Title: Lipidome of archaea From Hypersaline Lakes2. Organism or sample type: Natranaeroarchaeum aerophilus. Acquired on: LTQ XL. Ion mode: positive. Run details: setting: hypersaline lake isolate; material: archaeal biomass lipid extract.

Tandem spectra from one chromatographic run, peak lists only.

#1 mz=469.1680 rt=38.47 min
249.0498	12
338.3657	3
383.9404	100
385.1330	17
414.9276	5
421.9579	5
422.8064	3
430.9108	3
432.4466	5
449.0465	6
450.2684	5
451.0677	20
452.2838	4
467.0985	4

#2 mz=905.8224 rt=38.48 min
248.9785	6
340.9661	15
363.0656	39
603.2960	2
613.2890	3
614.3506	6
634.9839	100
871.1436	17
872.1609	3
885.1953	40
886.3021	16
887.3257	14
888.5256	4
903.5377	3

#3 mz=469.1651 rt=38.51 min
248.9351	10
283.1010	4
338.3110	9
383.9896	100
385.1142	22
414.8558	4
422.0626	4
430.7785	4
432.8611	6
449.1148	6
450.3285	4
451.0230	17
452.0053	6
467.0781	4

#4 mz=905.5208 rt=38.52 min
248.9942	10
340.8144	15
362.9811	45
612.9181	5
613.8245	7
614.8305	4
634.9861	100
871.1871	25
872.2200	6
885.0679	54
886.0594	29
886.7891	11
887.5010	10
888.6591	4

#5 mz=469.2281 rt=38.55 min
249.0804	9
338.2831	5
383.9741	100
385.1395	18
406.8169	2
414.8735	4
423.1837	3
430.9743	3
432.9157	4
449.0318	4
450.3428	5
450.9829	11
451.8963	3
467.1575	4

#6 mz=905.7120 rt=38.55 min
248.9957	5
270.8564	2
340.8996	8
362.9396	38
406.1408	3
604.2749	2
613.8588	4
614.8607	3
635.0801	100
871.0762	14
872.2921	4
885.0933	34
886.2249	11
887.1385	11

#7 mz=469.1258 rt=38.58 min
249.0478	12
283.0556	3
338.2274	8
384.0582	100
385.1177	13
414.9616	3
422.0805	4
430.9287	3
448.9498	3
450.8870	17
451.9825	5
467.0444	5

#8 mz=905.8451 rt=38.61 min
248.9459	5
340.9055	7
362.9669	40
406.1746	4
612.7469	2
635.0169	100
869.6642	2
871.0884	10
872.3523	3
884.2551	3
885.1467	28
886.3691	16
887.5339	8
888.7402	3

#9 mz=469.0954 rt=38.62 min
248.9703	12
282.9769	3
338.2988	6
384.0124	100
385.0572	12
430.9408	3
432.0426	3
432.8826	4
449.0668	7
450.3207	5
451.0652	15
451.9814	4
453.0655	4
467.1762	5

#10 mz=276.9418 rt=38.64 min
199.0463	3
217.0354	100
217.9601	2
259.1151	15
261.1325	3

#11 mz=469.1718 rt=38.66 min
249.0342	7
338.2187	5
384.0919	100
385.1441	15
415.0437	3
432.7300	5
448.9536	4
450.0975	2
451.0134	14
452.0233	3
453.0776	4
467.0797	4

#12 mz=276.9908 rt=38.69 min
151.1159	9
198.8624	15
215.0064	6
216.9892	100
258.8615	2

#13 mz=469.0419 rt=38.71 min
248.9868	10
338.1830	9
384.0237	100
385.0561	12
415.0329	5
421.9664	4
423.0634	2
430.7655	2
431.9302	2
433.0080	6
449.0410	6
450.9202	20
452.1403	4
467.0456	3

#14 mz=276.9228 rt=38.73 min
199.0611	5
213.2436	5
216.9391	100
256.8909	8
259.1581	19

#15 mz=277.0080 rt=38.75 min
121.1077	5
199.1367	5
205.0541	5
215.0285	38
216.9050	100
258.8753	7

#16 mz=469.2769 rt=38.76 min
248.9907	12
338.2294	8
339.1330	3
384.0582	100
385.0849	17
422.0456	5
422.9592	3
431.0247	2
432.9788	5
449.0150	3
450.6521	15
451.3397	7
452.1451	4
467.1042	5

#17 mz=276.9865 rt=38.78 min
199.0903	29
216.9823	100
259.1401	6
275.0071	6

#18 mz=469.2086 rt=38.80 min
249.0602	9
338.2509	6
384.0559	100
385.1148	15
415.0260	4
422.0385	4
432.9356	5
449.0095	5
450.0072	4
451.0001	18
451.9943	4
466.9689	4

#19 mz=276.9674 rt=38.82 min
217.0810	100
241.1697	4
258.9992	16

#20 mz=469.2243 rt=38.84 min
249.0379	15
338.2072	8
384.0444	100
385.0309	18
410.8479	2
414.9871	5
422.0607	4
430.9944	3
433.0661	5
449.0480	4
449.8031	3
450.9696	16
452.0826	5
467.0712	4

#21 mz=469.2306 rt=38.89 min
249.0155	10
283.1213	4
338.1970	7
384.0582	100
385.1801	18
422.0744	6
430.8748	2
432.9737	6
448.8951	3
449.9987	4
450.9821	22
452.0843	4
452.8275	3
466.9842	4

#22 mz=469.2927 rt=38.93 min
249.0032	9
338.1679	6
384.0143	100
385.0811	16
415.0457	3
422.0948	5
422.9582	3
432.7730	5
433.8936	2
450.1544	5
451.0684	16
452.0469	3
453.0222	2
467.0005	4

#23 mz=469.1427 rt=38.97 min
249.0457	10
338.1596	11
339.2736	3
383.9502	100
385.0177	19
431.0691	3
431.9766	3
433.0210	3
448.9366	7
450.1128	8
451.0150	20
452.0132	4
452.8677	4
467.1256	6

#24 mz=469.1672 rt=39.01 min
248.9382	11
338.2790	9
384.0590	100
384.9609	18
422.1206	5
422.9928	2
430.7838	2
431.8769	3
432.9471	8
449.0349	4
450.9167	31
460.7814	2
467.0652	7

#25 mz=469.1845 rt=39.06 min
249.0395	14
338.1726	9
384.0570	100
385.0337	15
414.9186	4
422.0362	3
430.9238	4
432.9497	5
434.0412	2
449.0228	5
450.0270	3
450.9642	21
452.1717	5
467.0194	7

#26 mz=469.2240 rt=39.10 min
249.0321	44
249.9733	3
250.9630	3
292.9666	3
338.1719	7
384.0319	100
385.0697	22
414.9709	3
433.0047	5
449.9150	4
450.9421	16
452.0538	4
453.1455	3
467.1181	4

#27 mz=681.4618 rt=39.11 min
221.0755	2
355.7042	4
377.7436	3
385.0062	2
546.7240	9
608.9999	5
629.2081	2
663.1146	100
664.1311	48
665.1196	8
672.8785	64
673.8476	5

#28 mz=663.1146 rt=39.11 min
551.1334	19
552.1016	6
607.1179	100
608.1929	43

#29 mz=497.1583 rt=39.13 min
234.9484	99
236.0551	12
277.0037	100
277.9620	13
278.9741	7
283.0630	10
320.9656	6
384.0054	29
437.0156	23
450.9926	6
477.9800	8
479.0439	24
479.9684	9
495.0566	8

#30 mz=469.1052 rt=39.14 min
248.9619	31
250.0776	5
283.0923	3
338.1996	7
381.9529	2
384.0391	100
385.0838	9
415.0050	4
432.9479	5
448.9260	3
450.1308	5
451.1053	12
452.0921	3
467.0231	5
